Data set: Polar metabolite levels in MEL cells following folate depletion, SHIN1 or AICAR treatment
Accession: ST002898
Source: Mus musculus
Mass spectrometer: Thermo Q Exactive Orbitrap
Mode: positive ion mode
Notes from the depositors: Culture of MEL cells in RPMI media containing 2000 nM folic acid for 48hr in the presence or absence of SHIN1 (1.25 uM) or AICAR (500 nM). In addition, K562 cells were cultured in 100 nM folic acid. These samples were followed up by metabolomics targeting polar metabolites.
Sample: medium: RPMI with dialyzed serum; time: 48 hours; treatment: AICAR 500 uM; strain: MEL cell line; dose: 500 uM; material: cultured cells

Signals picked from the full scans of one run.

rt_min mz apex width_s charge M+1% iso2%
3.87 127.050 4.1e6 17 1 6 -
3.87 231.098 4.1e6 37 1 12 -
3.89 171.077 9.3e6 19 - - -
3.92 217.082 1.6e8 16 1 9 1
3.92 150.076 1.0e7 23 - - -
3.92 201.051 2.5e6 21 - - -
3.94 243.098 1.4e7 16 - - -
3.94 239.064 2.9e6 14 - - -
3.97 180.087 1.9e8 9 - - -
4.01 271.093 4.0e6 16 - - -
4.01 338.108 3.9e6 25 1 15 4
4.01 310.113 2.5e6 17 - - -
4.06 343.064 2.6e6 52 - - -
4.08 249.072 6.3e6 20 1 10 3
4.08 249.108 3.9e6 23 - - -
4.11 215.103 2.7e7 31 - - -
4.16 157.097 2.3e7 23 - - -
4.16 284.061 2.9e6 29 - - -
4.18 180.087 3.2e8 29 1 6 1
4.18 252.108 6.0e6 20 1 12 -
4.18 99.055 4.0e6 13 - - -
4.18 112.051 3.7e6 13 1 6 -
4.18 148.061 3.1e6 17 - - -
4.18 105.063 2.9e6 14 - - -
4.18 216.106 2.6e6 26 - - -
4.23 161.056 7.9e6 17 1 6 -
4.23 301.103 6.4e6 19 1 15 2
4.23 368.136 4.3e6 14 1 14 -
4.25 125.071 4.7e6 7 - - -
4.28 302.071 2.9e6 15 - - -
4.28 136.062 2.8e6 7 - - -
4.30 120.066 6.0e6 23 1 5 -
4.30 203.053 3.2e6 16 - - -
4.32 162.076 4.5e6 40 - - -
4.32 200.120 2.6e6 27 1 8 -
4.35 141.114 7.4e6 6 - - -
4.39 143.082 2.6e8 18 1 7 -
4.39 130.050 3.8e6 18 - - -
4.42 125.071 1.1e7 11 1 6 -
4.42 136.062 6.3e6 10 1 6 -
4.42 214.119 4.7e6 34 1 10 -
4.51 370.135 2.5e6 20 1 18 -
4.54 191.067 4.1e6 17 1 6 -
4.56 217.082 6.9e7 18 1 9 1
4.56 148.061 9.0e6 13 - - -
4.58 173.092 2.0e7 16 1 8 -
4.58 199.072 1.9e7 17 1 9 -
4.58 141.114 1.9e7 18 - - -
4.58 167.045 3.5e6 17 1 8 -
4.58 137.035 2.8e6 18 1 7 -
4.61 261.108 2.8e6 20 1 15 -
4.61 335.106 4.6e6 11 1 19 4
4.68 240.072 5.5e7 18 - - -
4.68 205.035 1.2e7 17 - - -
4.68 118.066 5.9e6 104 - - -
4.68 410.110 2.7e6 16 1 18 -
4.70 382.079 7.3e6 12 1 12 3
4.75 220.118 2.1e7 30 - - -
4.75 470.095 1.9e7 15 1 17 -
4.75 289.056 6.8e6 14 1 11 -
4.75 469.099 4.7e6 15 - - -
4.75 475.051 4.5e6 18 - - -
4.75 241.075 4.2e6 20 - - -
4.75 188.056 3.6e6 17 1 8 -
4.75 354.103 3.1e6 30 - - -
4.77 245.027 2.2e7 23 - - -
4.77 241.155 5.0e6 24 1 14 -
4.77 278.087 4.3e6 20 1 13 4
4.77 155.045 3.0e6 18 - - -
4.87 353.117 6.5e6 28 - - -
4.87 111.081 2.7e6 10 - - -
4.89 166.087 8.1e7 17 1 9 -
4.89 120.081 3.9e7 17 1 8 -
4.89 202.091 2.6e6 37 - - -
4.91 176.114 1.3e8 16 - - -
4.91 129.105 5.0e7 17 - - -
4.91 175.110 9.9e6 17 - - -
4.91 128.102 3.6e6 17 - - -
4.94 111.081 2.9e6 9 - - -
4.96 201.087 3.0e7 36 - - -
5.08 253.117 2.7e6 16 - - -
5.13 148.061 2.8e7 37 1 6 1
5.13 254.125 3.6e6 16 1 12 5
5.15 120.066 8.1e6 26 - - -
5.18 187.072 2.6e6 19 1 6 12
5.18 183.077 2.4e6 17 - - -
5.20 173.092 6.3e7 6 - - -
5.20 282.119 4.6e6 24 1 12 -
5.25 130.159 2.7e6 20 1 8 -
5.27 137.046 1.2e8 16 1 5 -
5.30 159.028 6.7e6 14 1 6 -
5.30 139.119 4.6e6 7 - - -
5.32 83.060 2.5e6 7 - - -
5.35 247.093 7.6e6 23 - - -
5.39 173.092 3.2e8 16 1 8 1
5.39 112.059 1.4e7 7 - - -
5.39 155.082 7.7e6 16 1 7 -
5.42 176.114 6.7e6 6 - - -
5.42 250.092 5.5e6 3 1 9 -
5.42 166.087 3.5e6 6 - - -
